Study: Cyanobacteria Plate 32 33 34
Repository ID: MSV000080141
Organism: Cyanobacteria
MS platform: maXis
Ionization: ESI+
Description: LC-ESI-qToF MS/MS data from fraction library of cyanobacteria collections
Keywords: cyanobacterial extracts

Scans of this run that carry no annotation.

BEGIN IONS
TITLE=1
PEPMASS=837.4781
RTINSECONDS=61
837.4780 100
679.4694 3
584.2563 6
583.2500 10
581.2382 11
433.2818 3
329.0325 4
321.2050 4
302.1993 3
299.1929 3
END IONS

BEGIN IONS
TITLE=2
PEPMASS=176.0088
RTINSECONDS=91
147.0062 23
146.0068 69
139.0000 6
137.0011 19
125.0099 12
116.0049 100
107.0000 30
101.0044 15
97.9943 15
90.9843 8
END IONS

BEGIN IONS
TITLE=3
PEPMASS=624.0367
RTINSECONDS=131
622.0290 100
558.0203 6
540.0032 11
477.9856 6
475.9968 5
455.9927 7
415.9793 8
353.9554 5
331.9479 6
287.9467 5
END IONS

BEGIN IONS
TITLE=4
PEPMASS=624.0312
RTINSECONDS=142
622.0282 100
540.0077 11
477.9886 8
475.9951 9
455.9849 4
413.9779 4
393.9720 5
351.9633 3
331.9519 6
274.9300 3
END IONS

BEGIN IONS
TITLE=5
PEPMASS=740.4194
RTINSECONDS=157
740.4181 100
538.3484 4
537.3364 11
525.2997 5
519.3319 5
495.3172 4
305.1941 10
287.1864 4
280.2019 6
262.1884 6
END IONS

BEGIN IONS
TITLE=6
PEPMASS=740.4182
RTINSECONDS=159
740.4183 100
427.1278 5
287.1878 26
280.2026 13
274.1578 8
262.1892 8
245.1646 6
204.0855 7
188.1274 7
END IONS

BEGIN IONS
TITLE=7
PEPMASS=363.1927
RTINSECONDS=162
363.1922 100
361.2136 5
347.1262 4
292.1382 4
263.1375 7
225.1586 5
184.0689 5
141.0669 6
121.0660 5
105.0703 25
END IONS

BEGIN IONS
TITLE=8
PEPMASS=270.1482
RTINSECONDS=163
270.1496 100
268.1649 4
255.1107 3
251.1373 4
227.1169 6
195.0996 4
165.0865 7
106.0733 4
105.0704 28
103.0555 7
END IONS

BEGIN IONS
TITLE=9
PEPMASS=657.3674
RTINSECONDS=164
657.3654 100
655.3211 5
655.2288 3
654.3251 3
475.2270 3
465.1494 3
287.1401 3
283.1729 5
184.0713 4
141.1362 3
END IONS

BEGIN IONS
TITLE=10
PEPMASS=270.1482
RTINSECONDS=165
270.1500 100
236.1640 9
166.0867 8
165.0880 11
151.0731 8
149.0743 11
149.0553 9
121.0680 9
106.0741 14
105.0698 41
END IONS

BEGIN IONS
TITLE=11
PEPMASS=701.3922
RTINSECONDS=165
701.3921 100
699.3527 4
699.3020 6
697.4466 5
383.1774 6
239.1105 5
229.1434 5
211.1412 7
184.0748 11
145.0947 5
END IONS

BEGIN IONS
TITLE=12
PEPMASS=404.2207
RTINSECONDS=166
404.2204 59
402.2032 14
374.1664 6
372.1929 6
288.1390 17
225.1285 8
152.0482 100
135.0204 6
134.0391 6
105.0710 15
END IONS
